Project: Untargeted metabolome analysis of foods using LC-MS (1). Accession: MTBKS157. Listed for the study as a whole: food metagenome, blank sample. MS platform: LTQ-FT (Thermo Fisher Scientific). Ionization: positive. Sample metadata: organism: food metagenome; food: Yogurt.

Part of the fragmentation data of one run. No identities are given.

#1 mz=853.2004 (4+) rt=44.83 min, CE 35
{"msms": [[341.1971, 0.040], [794.7407, 0.057], [795.3595, 0.024], [975.3253, 0.127], [1018.4611, 0.021], [1024.3336, 1.000], [1056.7051, 0.066]]}

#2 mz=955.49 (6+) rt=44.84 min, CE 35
{"msms": [[1118.5032, 0.384], [1913.3469, 0.384], [1936.1833, 0.393], [1943.4620, 0.729], [1954.6459, 0.440], [1966.4198, 0.691], [1968.1437, 1.000], [1976.6268, 0.710], [1991.3551, 0.431], [1999.8109, 0.700]]}

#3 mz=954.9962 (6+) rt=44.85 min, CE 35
{"msms": [[792.0497, 0.657], [1047.1936, 0.524], [1084.7169, 0.455], [1112.7208, 0.424], [1118.5303, 1.000], [1156.1379, 0.443], [1964.0872, 0.502], [1981.5634, 0.543], [1996.4535, 0.623], [1998.3102, 0.421]]}

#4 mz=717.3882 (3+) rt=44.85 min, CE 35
{"msms": [[581.7912, 0.052], [619.3942, 0.268], [657.1692, 0.587], [798.5485, 0.057], [872.0956, 0.142], [928.7175, 0.729], [985.1843, 1.000], [1973.1967, 0.056], [1986.4364, 0.130], [1994.4812, 0.045]]}

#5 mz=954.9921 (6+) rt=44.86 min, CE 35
{"msms": [[791.9632, 0.641], [825.8096, 0.585], [863.3938, 0.634], [897.0783, 0.826], [1013.5527, 0.661], [1047.1034, 0.615], [1083.4941, 0.627], [1084.8428, 0.613], [1118.5078, 1.000], [1185.2689, 0.485]]}

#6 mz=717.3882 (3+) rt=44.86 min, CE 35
{"msms": [[581.7902, 0.038], [619.6600, 0.277], [657.3395, 0.688], [872.3728, 0.135], [928.8632, 0.575], [929.6472, 0.115], [985.4016, 1.000], [986.1490, 0.221], [1946.8368, 0.037], [1961.3616, 0.081]]}

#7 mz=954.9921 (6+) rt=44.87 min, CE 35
{"msms": [[1946.0795, 0.092], [1957.7440, 0.182], [1960.3499, 0.076], [1975.3297, 0.091], [1979.9865, 0.113], [1983.5676, 0.078], [1987.3948, 0.086], [1993.4988, 0.062], [1997.9139, 1.000], [1998.6223, 0.071]]}

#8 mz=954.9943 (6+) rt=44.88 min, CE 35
{"msms": [[791.9688, 0.439], [825.7460, 0.318], [863.6557, 0.421], [897.1481, 0.350], [1013.7439, 0.429], [1047.2704, 0.847], [1083.5170, 0.378], [1118.7057, 1.000], [1156.2068, 0.455], [1185.3948, 0.411]]}

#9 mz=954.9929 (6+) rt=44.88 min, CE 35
{"msms": [[742.4133, 0.430], [754.3332, 0.454], [792.0709, 0.418], [1047.3013, 0.942], [1085.3153, 0.448], [1118.5927, 1.000], [1156.5802, 0.686], [1179.2778, 0.491], [1945.4664, 0.590], [1994.4510, 0.503]]}

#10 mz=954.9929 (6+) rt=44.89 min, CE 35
{"msms": [[928.7078, 0.300], [1848.9589, 0.295], [1896.9042, 1.000], [1944.7684, 0.321], [1969.5033, 0.419], [1977.5028, 0.554], [1979.9991, 0.655], [1987.9117, 0.317], [1994.1803, 0.581], [1998.1766, 0.315]]}

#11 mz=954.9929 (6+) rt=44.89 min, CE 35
{"msms": [[792.0610, 0.445], [863.4421, 0.483], [897.1519, 0.312], [1013.6208, 0.422], [1046.9209, 0.365], [1047.5852, 0.640], [1083.6855, 0.722], [1118.6515, 1.000], [1156.4073, 0.520], [1990.0770, 0.414]]}

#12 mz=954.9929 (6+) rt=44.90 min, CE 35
{"msms": [[1914.3542, 0.128], [1943.3295, 0.176], [1952.3273, 0.172], [1961.9075, 0.107], [1963.1965, 0.153], [1966.2255, 1.000], [1981.6490, 0.326], [1983.5319, 0.548], [1991.0906, 0.200], [1996.5076, 0.422]]}

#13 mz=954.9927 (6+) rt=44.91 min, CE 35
{"msms": [[1047.2806, 0.399], [1083.4742, 0.444], [1085.0011, 0.559], [1118.5630, 0.358], [1156.4077, 0.469], [1179.4487, 0.361], [1948.0974, 0.338], [1953.0365, 0.355], [1992.2001, 1.000], [1998.7386, 0.690]]}

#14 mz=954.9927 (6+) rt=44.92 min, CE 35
{"msms": [[754.2050, 0.312], [792.0625, 0.302], [825.6658, 0.356], [897.0495, 0.395], [1047.2074, 0.473], [1083.5035, 0.505], [1084.7216, 0.360], [1118.6721, 1.000], [1156.3470, 0.479], [1179.4810, 0.347]]}

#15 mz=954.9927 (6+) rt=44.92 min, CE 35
{"msms": [[742.5690, 0.429], [792.0204, 0.470], [863.4052, 0.841], [1013.5630, 0.489], [1047.3027, 1.000], [1083.5166, 0.623], [1118.8904, 0.762], [1156.4313, 0.947], [1185.4723, 0.564], [1955.3806, 0.512]]}

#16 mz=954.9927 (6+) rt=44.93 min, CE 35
{"msms": [[1920.2316, 0.152], [1957.8529, 1.000], [1960.7611, 0.113], [1967.8517, 0.168], [1969.7369, 0.089], [1977.8689, 0.125], [1982.5837, 0.277], [1985.8873, 0.130], [1993.1497, 0.924], [1995.2771, 0.103]]}

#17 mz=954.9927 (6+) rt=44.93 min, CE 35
{"msms": [[754.4745, 0.524], [863.5064, 0.709], [897.2147, 0.476], [1047.5881, 1.000], [1083.6831, 0.692], [1084.9966, 0.428], [1118.5074, 0.523], [1119.1125, 0.599], [1156.7667, 0.521], [1185.3109, 0.548]]}

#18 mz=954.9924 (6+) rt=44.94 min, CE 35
{"msms": [[754.3862, 0.436], [897.1063, 0.372], [1013.4429, 0.402], [1047.0889, 0.484], [1047.8198, 0.480], [1083.6842, 0.753], [1085.0011, 0.537], [1118.7638, 1.000], [1156.2856, 0.464], [1185.3215, 0.413]]}

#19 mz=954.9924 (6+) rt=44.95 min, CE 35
{"msms": [[792.1518, 0.551], [825.8163, 0.583], [863.4391, 0.522], [1047.1432, 0.668], [1047.8425, 0.627], [1083.6539, 0.556], [1085.1653, 0.835], [1118.9678, 1.000], [1156.4070, 0.666], [1185.3539, 0.490]]}

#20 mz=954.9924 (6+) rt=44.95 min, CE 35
{"msms": [[1860.1261, 0.400], [1867.6542, 0.434], [1919.8114, 0.426], [1924.2738, 0.390], [1965.5541, 0.521], [1980.0426, 0.848], [1984.3049, 0.845], [1987.9896, 0.767], [1991.6715, 1.000], [1997.4010, 0.742]]}

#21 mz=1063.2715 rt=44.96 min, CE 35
{"msms": [[974.3043, 1.000], [990.5530, 0.442]]}

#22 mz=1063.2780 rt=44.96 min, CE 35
{"msms": [[993.6692, 1.000]]}

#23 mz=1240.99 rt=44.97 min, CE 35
{"msms": [[1060.1870, 0.644], [1157.2914, 0.578], [1213.6355, 1.000]]}

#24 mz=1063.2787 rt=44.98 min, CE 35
{"msms": [[364.4724, 0.861], [737.5655, 1.000]]}

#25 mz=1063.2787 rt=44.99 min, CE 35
{"msms": [[785.1592, 1.000], [1017.6874, 0.905]]}

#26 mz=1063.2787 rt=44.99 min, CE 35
{"msms": [[934.9054, 0.840], [991.0519, 1.000], [1006.1760, 0.514], [1022.7959, 0.664], [1031.0068, 0.620], [1046.9364, 0.670]]}

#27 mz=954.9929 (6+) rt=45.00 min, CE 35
{"msms": [[825.7930, 0.499], [863.5300, 0.639], [1013.5989, 0.471], [1047.5320, 1.000], [1083.7305, 0.798], [1085.1327, 0.688], [1118.6501, 0.971], [1119.2970, 0.465], [1156.4592, 0.961], [1185.4570, 0.595]]}

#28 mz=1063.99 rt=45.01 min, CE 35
{"msms": [[904.7512, 0.658], [915.7054, 0.680], [917.5212, 0.552], [934.7878, 1.000]]}

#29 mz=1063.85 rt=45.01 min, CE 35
{"msms": [[711.4301, 0.590], [838.2932, 0.514], [915.2428, 0.850], [918.6475, 0.712], [919.4380, 0.475], [934.9750, 0.837], [969.3448, 1.000], [974.1610, 0.766], [982.1632, 0.584], [1051.9727, 0.818]]}

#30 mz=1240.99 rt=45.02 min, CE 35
{"msms": [[338.7487, 0.338], [526.1532, 0.338], [737.6907, 0.399], [853.1783, 0.605], [941.7188, 0.505], [1142.6765, 0.463], [1144.5563, 1.000], [1160.8982, 0.832], [1166.6677, 0.424], [1175.7654, 0.906]]}

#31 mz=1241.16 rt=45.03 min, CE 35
{"msms": [[709.6743, 0.922], [1132.2922, 1.000], [1187.7611, 0.837], [1200.3529, 0.791]]}

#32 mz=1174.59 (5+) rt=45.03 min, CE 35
{"msms": [[1907.1559, 0.116], [1955.9828, 0.255], [1963.3707, 0.133], [1965.6730, 0.123], [1967.9015, 0.145], [1976.9178, 0.177], [1978.2721, 0.190], [1993.8722, 1.000], [1997.7600, 0.161], [1998.8601, 0.524]]}

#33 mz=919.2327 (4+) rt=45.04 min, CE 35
{"msms": [[640.4758, 1.000], [641.5839, 0.480], [787.4304, 0.322], [790.0635, 0.302], [818.5278, 0.566], [882.5609, 0.261], [964.3032, 0.686], [1020.4265, 0.383], [1102.2990, 0.351], [1927.2894, 0.909]]}

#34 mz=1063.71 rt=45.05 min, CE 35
{"msms": [[708.6072, 0.323], [865.2952, 0.609], [872.8524, 0.279], [886.2426, 0.297], [934.7477, 1.000], [968.1138, 0.365], [1038.9246, 0.245], [1045.5005, 0.548], [1047.0327, 0.270], [1052.2673, 0.238]]}

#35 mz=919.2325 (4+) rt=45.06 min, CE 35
{"msms": [[641.5052, 0.396], [818.7609, 1.000], [874.2990, 0.521], [882.6935, 0.466], [964.1220, 0.807], [964.7733, 0.591], [1020.6785, 0.539], [1021.3069, 0.297], [1102.4338, 0.640], [1166.5256, 0.356]]}

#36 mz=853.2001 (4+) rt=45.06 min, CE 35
{"msms": [[341.3442, 0.046], [794.7601, 0.137], [975.2368, 0.181], [1018.3824, 0.043], [1024.1873, 1.000], [1056.6985, 0.106], [1949.1610, 0.049], [1952.7709, 0.084], [1985.4210, 0.031], [1992.4340, 0.140]]}

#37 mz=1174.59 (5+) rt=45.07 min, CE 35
{"msms": [[1303.6051, 0.124], [1946.4192, 1.000], [1986.9172, 0.125], [1989.1594, 0.156], [1991.3531, 0.237], [1992.2711, 0.127], [1993.7865, 0.127], [1995.0782, 0.351], [1996.7418, 0.477], [1999.4319, 0.482]]}

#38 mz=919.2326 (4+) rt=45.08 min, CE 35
{"msms": [[640.4312, 1.000], [641.5093, 0.448], [787.4387, 0.263], [788.4749, 0.182], [790.2526, 0.190], [818.5308, 0.443], [964.2783, 0.589], [1020.2092, 0.179], [1020.9842, 0.168], [1102.4033, 0.279]]}

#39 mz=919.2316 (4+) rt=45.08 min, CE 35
{"msms": [[640.4487, 0.227], [641.5300, 0.277], [790.2570, 0.275], [809.4118, 0.216], [818.7212, 0.833], [874.4275, 0.394], [964.3574, 1.000], [1021.0292, 0.526], [1102.3947, 0.445], [1996.4254, 0.477]]}

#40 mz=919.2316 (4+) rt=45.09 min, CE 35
{"msms": [[790.2126, 0.301], [818.4930, 0.612], [819.3168, 0.285], [874.3093, 0.296], [882.4919, 0.237], [964.3486, 1.000], [1020.6245, 0.302], [1021.3128, 0.286], [1102.3948, 0.304], [1976.4636, 0.243]]}

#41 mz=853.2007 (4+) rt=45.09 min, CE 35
{"msms": [[341.3275, 0.037], [794.3728, 0.036], [795.0378, 0.065], [975.2869, 0.180], [1018.4526, 0.065], [1024.2703, 1.000], [1056.5536, 0.079], [1973.0438, 0.074], [1979.7911, 0.042], [1988.3217, 0.167]]}

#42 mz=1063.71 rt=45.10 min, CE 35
{"msms": [[791.6363, 0.325], [819.4475, 0.298], [865.4149, 0.400], [866.5399, 0.342], [934.6576, 1.000], [985.7141, 0.299], [990.8167, 0.263], [1013.4998, 0.263], [1044.6986, 0.286], [1045.7214, 0.296]]}

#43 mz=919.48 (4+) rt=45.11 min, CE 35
{"msms": [[640.5070, 1.000], [641.5103, 0.744], [787.5478, 0.280], [788.4855, 0.338], [818.4145, 0.263], [882.6027, 0.176], [964.2228, 0.517], [1020.6730, 0.382], [1957.1317, 0.187], [1999.4174, 0.233]]}

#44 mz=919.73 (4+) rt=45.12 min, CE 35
{"msms": [[640.4348, 0.407], [641.4454, 0.547], [818.5090, 0.522], [819.1508, 0.365], [874.2685, 0.322], [882.7368, 0.320], [964.3531, 1.000], [1020.9594, 0.421], [1102.8516, 0.306], [1998.4413, 0.737]]}

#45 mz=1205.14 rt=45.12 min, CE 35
{"msms": [[939.7950, 0.438], [1075.0370, 0.348], [1175.6726, 1.000], [1177.2394, 0.688], [1185.2642, 0.537]]}

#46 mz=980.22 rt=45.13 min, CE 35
{"msms": [[953.3256, 0.590], [962.2192, 1.000], [965.2712, 0.962]]}

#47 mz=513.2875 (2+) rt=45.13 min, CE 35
{"msms": [[245.1115, 0.259], [356.2894, 0.034], [373.1639, 0.235], [414.2557, 0.225], [486.1987, 0.051], [540.3830, 0.054], [583.4971, 0.124], [653.5261, 0.457], [781.5461, 1.000], [827.4719, 0.342]]}

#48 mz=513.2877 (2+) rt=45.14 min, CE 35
{"msms": [[199.1537, 0.039], [245.1661, 0.226], [373.2414, 0.176], [414.2986, 0.264], [540.3421, 0.049], [583.4885, 0.089], [653.4412, 0.397], [781.5656, 1.000], [827.4690, 0.254]]}

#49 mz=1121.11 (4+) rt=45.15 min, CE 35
{"msms": [[1330.2222, 0.333], [1823.7269, 0.430], [1942.5582, 0.199], [1947.6886, 0.169], [1974.9691, 0.536], [1981.9255, 0.640], [1987.3734, 0.297], [1991.6219, 0.223], [1994.0341, 0.633], [1996.8143, 1.000]]}

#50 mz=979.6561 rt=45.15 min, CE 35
{"msms": [[843.3194, 0.632], [897.0071, 0.673], [925.5499, 1.000], [967.5257, 0.920]]}

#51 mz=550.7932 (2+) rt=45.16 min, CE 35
{"msms": [[230.1626, 0.138], [419.8060, 0.087], [479.1413, 0.072], [497.3104, 0.107], [507.2112, 0.613], [594.3696, 1.000], [604.4237, 0.199], [609.4733, 0.087], [838.5667, 0.179], [871.4523, 0.802]]}

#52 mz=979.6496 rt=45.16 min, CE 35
{"msms": [[867.7260, 1.000], [930.2855, 0.647]]}

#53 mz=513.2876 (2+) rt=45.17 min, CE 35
{"msms": [[198.9801, 0.033], [245.1005, 0.284], [373.2399, 0.189], [414.2635, 0.290], [486.3002, 0.028], [540.2836, 0.042], [583.4968, 0.095], [653.4366, 0.424], [781.4578, 1.000], [827.5522, 0.301]]}

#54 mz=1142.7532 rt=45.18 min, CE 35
{"msms": [[1062.2704, 0.357], [1112.5529, 0.798], [1124.4772, 0.343], [1125.5966, 1.000]]}

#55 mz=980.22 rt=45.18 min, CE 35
{"msms": [[933.2742, 1.000], [959.9067, 0.769], [966.7526, 0.976], [967.8867, 0.868]]}

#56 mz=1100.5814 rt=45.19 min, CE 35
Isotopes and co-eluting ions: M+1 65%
{"msms": [[365.1404, 0.094], [577.4413, 0.129], [594.3601, 0.897], [609.5105, 0.113], [627.4691, 0.060], [821.4739, 0.095], [838.4396, 1.000], [871.5175, 0.637], [1082.8682, 0.145], [1083.5403, 0.660]]}

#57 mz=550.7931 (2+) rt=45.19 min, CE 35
{"msms": [[230.1985, 0.159], [419.8575, 0.093], [479.2420, 0.088], [497.3279, 0.086], [507.1730, 0.627], [594.3893, 1.000], [604.4057, 0.141], [609.3909, 0.064], [838.5211, 0.213], [871.4632, 0.818]]}

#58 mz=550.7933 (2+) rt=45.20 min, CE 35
{"msms": [[230.2103, 0.219], [263.1409, 0.058], [419.8704, 0.071], [479.2686, 0.070], [497.3733, 0.100], [507.2125, 0.628], [594.4018, 1.000], [604.3875, 0.151], [838.4510, 0.206], [871.4531, 0.806]]}

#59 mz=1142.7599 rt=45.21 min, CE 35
{"msms": [[765.5621, 0.665], [985.4333, 0.823], [1064.2803, 0.416], [1125.8579, 0.949], [1127.7903, 1.000]]}

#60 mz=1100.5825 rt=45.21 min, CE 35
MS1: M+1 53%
{"msms": [[337.3394, 0.065], [365.2384, 0.099], [577.2766, 0.120], [594.3817, 1.000], [609.4793, 0.126], [838.4766, 0.861], [843.4626, 0.064], [871.4918, 0.681], [1082.7841, 0.106], [1083.6421, 0.748]]}

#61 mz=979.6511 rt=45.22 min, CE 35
{"msms": [[718.2661, 0.520], [892.5109, 0.540], [944.9255, 0.691], [962.4222, 0.668], [965.8587, 1.000]]}

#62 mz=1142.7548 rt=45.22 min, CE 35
{"msms": [[1081.6119, 1.000]]}

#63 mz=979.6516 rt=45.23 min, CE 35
{"msms": [[341.3052, 0.857], [867.7785, 0.893], [929.3211, 0.490], [934.9108, 1.000], [945.3276, 0.898], [968.3401, 0.483]]}

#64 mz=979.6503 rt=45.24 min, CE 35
{"msms": [[766.8241, 0.903], [823.2219, 1.000]]}

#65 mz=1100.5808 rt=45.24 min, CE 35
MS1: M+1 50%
{"msms": [[337.3178, 0.061], [365.3340, 0.093], [577.4064, 0.143], [594.3998, 1.000], [609.4482, 0.101], [821.5499, 0.102], [838.4594, 0.917], [871.4460, 0.749], [968.5088, 0.062], [1083.4126, 0.841]]}

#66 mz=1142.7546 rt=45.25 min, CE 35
{"msms": [[488.8692, 0.223], [958.9070, 0.241], [1087.5527, 0.256], [1102.6382, 1.000], [1109.3602, 0.679], [1125.7839, 0.644], [1126.6151, 0.232]]}

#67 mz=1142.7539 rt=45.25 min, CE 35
{"msms": [[1102.2980, 1.000], [1118.5688, 0.373], [1124.7214, 0.522], [1125.6027, 0.519]]}

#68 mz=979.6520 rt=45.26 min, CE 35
{"msms": [[341.3371, 1.000], [825.1616, 0.555], [934.3945, 0.738], [945.6432, 0.888], [962.1501, 0.450]]}

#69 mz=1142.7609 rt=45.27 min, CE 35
{"msms": [[1010.7903, 0.575], [1020.1792, 0.780], [1028.0544, 0.547], [1099.4717, 0.551], [1121.2489, 1.000], [1127.8059, 0.513]]}

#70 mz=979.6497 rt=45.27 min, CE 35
{"msms": [[341.2722, 0.379], [867.8404, 1.000], [896.6896, 0.841], [934.4774, 0.528], [942.7322, 0.573]]}

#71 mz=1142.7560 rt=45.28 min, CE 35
{"msms": [[341.3751, 0.529], [394.9973, 0.553], [939.5925, 0.929], [1062.1478, 0.517], [1083.3523, 0.454], [1125.6869, 1.000]]}

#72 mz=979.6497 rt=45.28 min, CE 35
{"msms": [[341.1672, 0.999], [825.2806, 0.422], [867.6846, 0.329], [896.6125, 0.383], [934.3887, 0.871], [945.2191, 1.000], [956.6608, 0.301]]}

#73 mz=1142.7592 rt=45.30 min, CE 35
{"msms": [[847.1793, 0.638], [867.9972, 0.691], [934.0674, 0.662], [1086.0183, 1.000], [1106.5190, 0.698], [1126.0323, 0.512]]}

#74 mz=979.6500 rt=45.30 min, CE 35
{"msms": [[341.2108, 0.923], [897.0361, 1.000], [928.3478, 0.271], [929.1155, 0.278], [934.5816, 0.500], [945.2241, 0.270], [968.0886, 0.413]]}

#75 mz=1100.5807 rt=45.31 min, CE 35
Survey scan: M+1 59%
{"msms": [[577.3698, 0.163], [594.3879, 1.000], [595.4307, 0.265], [609.4125, 0.107], [838.4673, 0.951], [839.5002, 0.381], [871.4666, 0.634], [872.4630, 0.296], [1083.4399, 0.696], [1084.5854, 0.418]]}

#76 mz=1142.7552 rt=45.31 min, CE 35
{"msms": [[341.4714, 0.695], [659.2102, 0.664], [719.3234, 1.000], [796.3405, 0.723], [1037.3246, 0.636], [1082.6843, 0.549], [1102.8175, 0.755]]}

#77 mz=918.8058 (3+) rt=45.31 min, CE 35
{"msms": [[621.9723, 0.177], [640.4777, 0.419], [802.6020, 0.334], [840.5252, 0.337], [846.3350, 0.449], [875.3641, 0.581], [884.6641, 0.295], [958.2696, 1.000], [1212.3455, 0.372], [1269.0170, 0.234]]}

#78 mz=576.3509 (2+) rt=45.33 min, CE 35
{"msms": [[441.3449, 0.051], [461.4609, 0.171], [504.0433, 0.181], [517.9698, 1.000], [553.5680, 0.022], [567.4705, 0.052], [711.4930, 0.136], [712.4123, 0.034], [921.6328, 0.238], [922.6147, 0.053]]}

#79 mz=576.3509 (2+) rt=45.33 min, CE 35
{"msms": [[441.2949, 0.063], [461.5943, 0.131], [504.0645, 0.127], [518.0679, 1.000], [567.5818, 0.077], [711.4715, 0.102], [712.4962, 0.045], [921.6211, 0.177], [922.6288, 0.080]]}

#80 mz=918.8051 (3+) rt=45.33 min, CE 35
{"msms": [[640.4789, 0.568], [802.6433, 0.625], [840.5622, 0.672], [846.3934, 0.998], [875.3544, 0.900], [884.7603, 0.363], [958.0393, 1.000], [958.7145, 0.643], [1212.4562, 0.569], [1964.3474, 0.416]]}

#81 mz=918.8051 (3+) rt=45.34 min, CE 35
{"msms": [[802.6229, 0.269], [840.6002, 0.382], [846.4905, 0.580], [875.5097, 0.625], [884.7836, 0.248], [958.3257, 1.000], [1212.4048, 0.249], [1952.0436, 0.328], [1989.9978, 0.335], [1998.4406, 0.270]]}

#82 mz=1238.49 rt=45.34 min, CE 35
{"msms": [[566.4361, 0.315], [969.0476, 0.462], [1112.1553, 0.851], [1166.4297, 0.308], [1177.3376, 0.340], [1194.6594, 0.408], [1213.3473, 1.000], [1214.7715, 0.308]]}

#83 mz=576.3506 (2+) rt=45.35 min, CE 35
{"msms": [[441.3264, 0.063], [447.5195, 0.028], [461.4474, 0.145], [504.0381, 0.164], [517.9979, 1.000], [567.4987, 0.074], [711.4817, 0.145], [712.5378, 0.032], [921.6149, 0.221], [922.6711, 0.072]]}

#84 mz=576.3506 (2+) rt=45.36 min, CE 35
{"msms": [[441.2955, 0.060], [461.3553, 0.107], [461.9786, 0.058], [504.1315, 0.128], [518.0540, 1.000], [518.9700, 0.064], [567.6790, 0.075], [711.5358, 0.126], [921.5859, 0.191], [922.6732, 0.093]]}

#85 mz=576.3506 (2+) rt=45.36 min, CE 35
{"msms": [[441.3357, 0.058], [461.5347, 0.149], [504.1475, 0.133], [518.0681, 1.000], [518.9507, 0.114], [567.5804, 0.088], [711.4937, 0.119], [712.4767, 0.049], [921.6357, 0.182], [922.5482, 0.092]]}

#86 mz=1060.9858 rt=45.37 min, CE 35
{"msms": [[774.3610, 0.505], [855.8678, 0.463], [1024.8591, 1.000]]}

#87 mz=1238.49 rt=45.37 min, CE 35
{"msms": [[1005.2195, 0.407], [1091.5380, 0.497], [1098.4856, 1.000], [1114.8069, 0.434], [1119.2904, 0.956], [1143.1730, 0.386], [1185.5903, 0.554], [1196.9177, 0.543], [1213.5562, 0.790]]}

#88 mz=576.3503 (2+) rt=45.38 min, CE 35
{"msms": [[441.3968, 0.055], [461.4831, 0.120], [504.0339, 0.168], [518.0184, 1.000], [553.7327, 0.032], [567.5651, 0.064], [711.4568, 0.143], [712.5785, 0.036], [921.6072, 0.222], [922.6782, 0.064]]}

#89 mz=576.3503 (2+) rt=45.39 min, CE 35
{"msms": [[441.3235, 0.064], [461.4872, 0.142], [504.0662, 0.138], [518.0835, 1.000], [518.9667, 0.058], [567.5927, 0.070], [711.4728, 0.119], [712.5649, 0.051], [921.6224, 0.177], [922.6745, 0.084]]}

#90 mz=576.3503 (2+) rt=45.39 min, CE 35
{"msms": [[441.3453, 0.061], [461.5569, 0.129], [504.1142, 0.131], [518.0726, 1.000], [519.0005, 0.107], [567.6368, 0.093], [711.5286, 0.118], [712.4650, 0.052], [921.6087, 0.170], [922.6436, 0.083]]}

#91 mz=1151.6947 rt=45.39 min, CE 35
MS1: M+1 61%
{"msms": [[666.6235, 0.100], [881.6996, 0.094], [904.5144, 0.102], [921.5991, 0.105], [1006.7043, 0.302], [1017.7042, 0.100], [1034.7112, 0.367], [1052.6768, 1.000], [1133.7686, 0.586], [1134.7253, 0.468]]}

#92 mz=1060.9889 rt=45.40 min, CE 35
{"msms": [[327.4658, 1.000], [820.2045, 0.642], [904.0879, 0.647]]}

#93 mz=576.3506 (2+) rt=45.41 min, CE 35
{"msms": [[441.3350, 0.076], [461.6195, 0.099], [504.1231, 0.131], [518.1239, 1.000], [519.0364, 0.126], [567.6923, 0.110], [711.4850, 0.123], [712.5495, 0.052], [921.6642, 0.160], [922.6149, 0.090]]}

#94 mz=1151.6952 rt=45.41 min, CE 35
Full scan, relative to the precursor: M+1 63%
{"msms": [[666.6580, 0.110], [876.6354, 0.135], [881.6498, 0.124], [904.5708, 0.096], [1006.6943, 0.241], [1017.6200, 0.120], [1034.6414, 0.418], [1052.7446, 1.000], [1133.7720, 0.531], [1134.7876, 0.469]]}

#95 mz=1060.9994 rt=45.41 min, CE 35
{"msms": [[899.2615, 0.415], [913.0271, 0.715], [971.4937, 1.000], [978.6711, 0.471], [1035.7761, 0.240], [1043.7739, 0.223], [1044.5115, 0.307]]}

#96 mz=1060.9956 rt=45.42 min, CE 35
{"msms": [[783.4640, 1.000]]}

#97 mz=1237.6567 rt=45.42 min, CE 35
{"msms": [[968.2875, 0.423], [993.6931, 1.000], [1022.3701, 0.724]]}

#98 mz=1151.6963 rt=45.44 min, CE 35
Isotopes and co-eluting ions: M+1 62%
{"msms": [[666.6207, 0.130], [876.6014, 0.129], [881.5842, 0.127], [904.5780, 0.133], [989.7416, 0.160], [1006.6887, 0.302], [1034.6864, 0.391], [1052.6873, 1.000], [1133.7673, 0.582], [1134.7965, 0.592]]}

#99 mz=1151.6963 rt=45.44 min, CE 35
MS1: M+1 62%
{"msms": [[876.5319, 0.141], [881.4917, 0.146], [1006.7324, 0.314], [1034.6393, 0.417], [1035.6853, 0.219], [1052.6588, 0.885], [1053.6986, 0.608], [1133.7327, 0.570], [1134.7118, 1.000], [1135.7871, 0.399]]}

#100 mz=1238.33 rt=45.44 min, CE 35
{"msms": [[1124.7053, 0.635], [1173.6646, 1.000], [1210.2316, 0.858], [1210.9667, 0.668], [1220.7820, 0.719]]}
